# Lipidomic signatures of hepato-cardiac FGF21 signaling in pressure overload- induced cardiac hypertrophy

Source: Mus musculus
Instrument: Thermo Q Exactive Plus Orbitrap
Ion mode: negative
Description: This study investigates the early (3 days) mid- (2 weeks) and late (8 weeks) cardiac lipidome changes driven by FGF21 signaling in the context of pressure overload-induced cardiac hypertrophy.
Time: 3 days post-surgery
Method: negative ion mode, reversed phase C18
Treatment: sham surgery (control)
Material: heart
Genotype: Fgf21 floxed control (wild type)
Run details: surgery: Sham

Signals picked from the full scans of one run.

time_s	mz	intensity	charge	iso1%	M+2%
639	559.041	9.0e4	-	-	-
639	553.014	6.6e4	-	-	-
640	212.997	9.6e4	-	-	-
640	609.039	6.3e4	-	-	-
640	689.063	6.3e4	-	-	-
640	584.527	1.2e5	-	-	-
640	171.019	7.5e4	-	-	-
640	587.016	6.5e4	-	-	-
641	913.446	1.2e5	-	-	-
641	697.050	7.0e4	-	-	-
641	317.006	6.4e4	-	-	-
642	531.027	6.6e4	-	-	-
642	291.008	1.6e5	-	-	-
643	152.996	9.7e4	-	-	-
643	245.004	7.9e4	-	-	-
645	628.553	1.3e5	-	-	-
645	230.988	8.3e4	-	-	-
645	238.995	8.2e4	-	-	-
645	208.984	6.9e4	-	-	-
645	707.035	6.7e4	-	-	-
645	943.456	6.4e4	-	-	-
645	1131.731	1.3e5	1	77	42
645	615.046	6.9e4	-	-	-
646	1245.707	1.9e5	1	91	49
646	617.044	6.2e4	-	-	-
647	220.887	1.3e5	-	-	-
647	952.487	9.8e4	-	-	-
647	872.544	8.9e4	1	49	-
647	222.884	7.9e4	-	-	-
647	351.009	1.3e5	-	-	-
647	517.012	6.5e4	-	-	-
648	359.014	6.7e4	-	-	-
650	152.996	8.7e4	-	-	-
651	230.988	7.4e4	-	-	-
651	573.038	6.9e4	-	-	-
651	517.031	6.4e4	-	-	-
651	297.017	6.3e4	-	-	-
651	539.035	7.6e4	-	-	-
652	1235.802	2.1e5	1	70	30
653	212.997	8.4e4	-	-	-
654	230.988	7.5e4	-	-	-
654	210.916	6.9e4	-	-	-
655	334.825	7.1e4	-	-	-
655	340.860	6.2e4	-	-	-
656	301.956	1.5e5	-	-	-
657	349.817	9.8e4	-	-	-
658	895.629	2.2e5	1	30	-
658	322.798	8.6e4	-	-	-
658	358.849	7.3e4	-	-	-
658	260.899	7.0e4	-	-	-
658	363.010	6.7e4	-	-	-
659	227.907	7.2e4	-	-	-
659	244.897	6.6e4	-	-	-
660	332.827	2.0e5	-	-	-
660	188.997	1.4e5	-	-	-
660	762.546	6.7e4	-	-	-
661	359.846	1.5e5	-	-	-
661	804.578	1.1e5	1	46	-
661	212.997	1.0e5	-	-	-
662	219.832	1.9e5	-	-	-
662	200.851	1.3e5	-	-	-
662	283.782	7.9e4	-	-	-
662	456.833	7.0e4	-	-	-
662	347.014	6.4e4	-	-	-
662	229.861	1.5e5	-	-	-
662	277.875	9.4e4	-	-	-
662	197.856	6.2e4	-	-	-
663	216.846	1.1e5	-	-	-
663	236.979	6.6e4	-	-	-
664	336.994	7.3e4	-	-	-
664	752.562	2.6e5	1	47	-
665	240.990	7.0e4	-	-	-
665	288.904	6.6e4	-	-	-
666	243.914	7.7e4	-	-	-
666	622.543	2.3e5	-	-	-
666	925.492	1.4e5	1	57	-
667	814.599	2.0e5	1	49	-
667	161.912	8.7e4	-	-	-
667	230.988	8.3e4	-	-	-
668	202.856	2.1e5	-	-	-
668	736.521	1.1e5	-	-	-
668	171.006	7.5e4	-	-	-
668	623.546	1.0e5	-	-	-
668	279.007	6.3e4	-	-	-
670	840.614	1.5e5	1	58	-
670	235.000	9.9e4	-	-	-
671	212.997	8.8e4	-	-	-
671	183.855	8.0e4	-	-	-
672	861.547	6.7e4	-	-	-
672	222.884	6.5e4	-	-	-
673	893.485	1.5e5	-	-	-
673	451.003	6.7e4	-	-	-
673	397.011	6.5e4	-	-	-
674	860.544	1.3e5	-	-	-
674	245.004	9.1e4	-	-	-
674	1090.415	7.6e4	1	86	-
674	230.988	6.9e4	-	-	-
674	435.028	6.4e4	-	-	-
674	940.487	1.8e5	-	-	-
674	152.996	8.2e4	-	-	-
674	340.941	7.2e4	-	-	-
674	541.031	6.9e4	-	-	-
675	892.482	2.5e5	-	-	-
675	931.456	8.5e4	1	52	-
676	313.012	6.6e4	-	-	-
676	481.030	6.9e4	-	-	-
676	894.488	6.4e4	-	-	-
676	495.046	6.3e4	-	-	-
677	271.001	7.2e4	-	-	-
677	317.007	6.9e4	-	-	-
678	730.541	1.2e5	-	-	-
678	849.459	9.6e4	-	-	-
678	212.997	9.6e4	-	-	-
678	222.884	9.5e4	-	-	-
678	267.006	8.5e4	-	-	-
678	413.026	6.2e4	-	-	-
679	256.907	1.5e5	-	-	-
679	220.887	1.3e5	-	-	-
679	230.988	9.4e4	-	-	-
679	917.486	8.9e4	1	60	-
679	193.086	7.5e4	-	-	-
680	736.572	1.1e5	1	60	-
680	567.028	6.7e4	-	-	-
680	525.019	6.7e4	-	-	-
680	746.551	1.4e5	1	47	-
680	243.953	1.4e5	-	-	-
680	819.575	1.2e5	1	38	-
681	866.630	1.4e5	1	61	-
681	199.864	6.5e4	-	-	-
681	334.824	6.3e4	-	-	-
683	818.572	2.4e5	-	-	-
683	332.999	8.5e4	-	-	-
683	152.996	7.2e4	-	-	-
685	818.533	1.2e5	1	47	-
685	245.004	9.0e4	-	-	-
686	152.996	9.0e4	-	-	-
686	221.004	7.2e4	-	-	-
686	385.031	6.4e4	-	-	-
687	898.477	1.5e5	-	-	-
687	230.988	7.2e4	-	-	-
687	889.446	9.0e4	1	45	-
688	212.997	9.1e4	-	-	-
688	1048.405	6.8e4	-	-	-
689	319.003	8.8e4	-	-	-
690	743.598	1.7e5	-	-	-
690	195.007	6.6e4	-	-	-
690	339.009	1.1e5	-	-	-
690	182.986	8.9e4	-	-	-
690	573.038	7.2e4	-	-	-
691	775.515	7.6e4	-	-	-
691	915.462	7.4e4	-	-	-
692	793.601	1.0e5	-	-	-
692	932.640	9.3e4	1	55	-
692	481.030	6.2e4	-	-	-
692	779.570	2.2e5	-	-	-
692	951.560	1.7e5	-	-	-
692	743.612	1.6e5	1	47	-
692	187.977	1.5e5	-	-	-
692	212.997	9.1e4	-	-	-
692	820.620	8.5e4	1	63	-
692	844.549	6.6e4	-	-	-
692	313.012	6.5e4	-	-	-
693	917.608	2.7e5	1	49	18
693	871.617	1.3e5	-	-	-
693	245.004	7.4e4	-	-	-
693	954.562	6.2e4	-	-	-
694	952.559	2.8e5	-	-	-
694	273.017	1.2e5	-	-	-
694	429.017	6.4e4	-	-	-
694	889.492	6.3e4	-	-	-
694	880.482	1.2e5	1	57	-
694	230.988	9.0e4	-	-	-
695	929.485	1.3e5	1	60	-
695	744.602	1.1e5	-	-	-
695	331.003	7.8e4	-	-	-
695	389.006	7.3e4	-	-	-
695	807.641	7.1e4	-	-	-
696	333.019	1.1e5	-	-	-
696	152.996	1.0e5	-	-	-
696	403.002	6.8e4	-	-	-
696	953.561	1.7e5	-	-	-
696	924.493	9.9e4	-	-	-
696	477.018	7.6e4	-	-	-
696	245.004	7.0e4	-	-	-
697	301.012	9.5e4	-	-	-
697	872.620	7.5e4	-	-	-
697	521.044	6.3e4	-	-	-
698	565.012	6.6e4	-	-	-
698	212.997	1.2e5	-	-	-
700	817.617	1.4e5	1	35	-
700	230.988	8.0e4	-	-	-
700	827.621	6.3e4	-	-	-
701	789.565	1.9e5	1	25	-
701	802.578	1.1e5	-	-	-
701	379.021	6.9e4	-	-	-
702	164.996	7.8e4	-	-	-
702	315.028	6.5e4	-	-	-
704	245.004	8.1e4	-	-	-
704	178.977	8.6e4	-	-	-
704	703.549	8.3e4	-	-	-
